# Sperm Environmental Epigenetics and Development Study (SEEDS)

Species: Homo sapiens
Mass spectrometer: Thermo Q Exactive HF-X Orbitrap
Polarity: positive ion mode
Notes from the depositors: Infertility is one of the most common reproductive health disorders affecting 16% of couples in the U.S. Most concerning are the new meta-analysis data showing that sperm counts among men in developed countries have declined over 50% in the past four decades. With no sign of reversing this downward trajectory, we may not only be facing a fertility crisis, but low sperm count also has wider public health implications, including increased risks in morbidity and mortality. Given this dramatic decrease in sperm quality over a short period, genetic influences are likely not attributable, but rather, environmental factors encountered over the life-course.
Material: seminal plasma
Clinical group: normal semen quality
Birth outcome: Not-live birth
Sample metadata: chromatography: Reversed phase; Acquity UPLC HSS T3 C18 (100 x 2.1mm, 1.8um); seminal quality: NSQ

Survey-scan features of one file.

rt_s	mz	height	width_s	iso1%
777	349.1986	1.9e6	5	-
779	151.0054	2.1e7	6	4
780	317.2111	2.2e7	11	22
780	335.2215	2.1e7	5	-
780	163.9768	1.9e7	13	-
780	405.1949	2.4e6	9	-
782	391.2455	2.1e6	5	-
782	253.1410	1.8e6	6	-
783	120.9795	2.3e7	16	-
783	389.2298	2.0e6	6	-
785	151.0053	2.1e7	6	-
785	196.0030	2.0e7	11	-
785	134.1176	1.9e7	8	-
785	168.9804	1.8e7	8	-
785	163.9876	1.3e7	13	-
785	283.1879	6.4e6	6	-
785	251.1617	3.3e6	6	-
785	243.1955	2.4e6	6	-
785	225.1461	1.5e6	6	-
785	301.1322	1.0e6	9	-
785	183.0271	6.7e5	304	-
785	211.1694	6.3e5	8	-
786	275.1617	1.5e7	6	14
786	301.2161	1.1e7	5	19
786	111.1170	5.0e6	6	-
786	199.1693	4.8e6	6	-
786	253.1799	4.5e6	5	-
786	197.1173	2.5e6	5	-
786	217.1799	1.3e6	8	-
786	385.1985	1.3e6	6	-
786	333.2423	1.1e6	13	-
786	333.1584	9.0e5	9	-
788	359.2192	1.8e7	6	20
788	273.1096	1.6e7	6	-
788	319.2267	6.1e6	6	-
788	149.0232	5.0e6	6	-
788	163.0391	2.5e6	6	-
788	181.0496	2.4e6	6	-
788	251.1275	2.0e6	8	-
788	207.1356	1.7e6	6	-
790	337.2372	7.0e6	5	-
790	355.1879	2.3e6	5	-
790	219.1744	2.1e6	5	-
790	333.2061	1.5e6	6	-
790	305.1723	6.2e5	8	-
791	168.9804	1.9e7	11	-
791	196.0030	1.9e7	27	-
791	136.0045	3.4e6	284	-
791	277.1771	8.4e5	11	-
793	163.9767	1.8e7	11	-
793	100.0838	9.8e5	459	-
794	118.9791	2.0e7	25	-
794	134.1176	1.9e7	8	-
794	122.9750	9.3e6	163	-
794	129.0303	8.2e6	152	-
794	149.0166	7.0e5	33	-
796	296.2196	3.4e6	6	-
796	228.1958	2.9e6	6	-
796	221.1512	1.1e6	9	-
797	295.2268	3.1e6	5	-
799	134.1177	2.0e7	9	-
799	353.2298	1.7e7	5	-
799	134.9966	6.4e6	96	-
799	256.2270	3.6e6	6	-
799	310.2352	2.6e6	6	-
801	177.0072	6.0e6	286	-
802	311.2192	5.7e6	6	-
802	306.2640	9.0e5	5	-
804	191.1796	1.3e7	5	-
804	209.1901	8.2e6	5	-
804	153.1276	6.4e6	6	-
804	135.1170	6.0e6	5	-
804	103.0067	4.1e6	284	-
804	251.1980	1.4e6	9	-
804	121.1013	1.1e6	6	-
804	107.0857	8.6e5	9	-
805	118.9791	1.8e7	8	-
805	265.1774	8.8e5	14	-
805	357.2036	7.3e5	5	-
807	269.1722	2.4e6	8	-
810	168.9804	2.0e7	12	-
812	181.0384	1.2e7	166	-
812	370.2047	3.3e6	6	-
812	188.9824	8.3e5	34	-
813	191.1795	1.8e7	6	-
813	223.2057	1.4e7	9	-
813	209.1900	1.2e7	8	-
813	299.1617	1.2e7	5	-
813	135.1169	9.1e6	6	-
813	153.1275	7.6e6	6	-
813	221.1173	4.5e6	5	-
813	109.1013	2.2e6	6	-
813	95.0856	2.1e6	6	-
813	107.0856	1.5e6	6	-
815	241.1774	5.5e6	6	-
815	272.2947	2.8e6	8	-
815	186.1854	7.6e5	9	-
816	118.9791	2.0e7	23	-
816	132.9584	1.1e7	55	-
816	139.0700	8.7e5	60	-
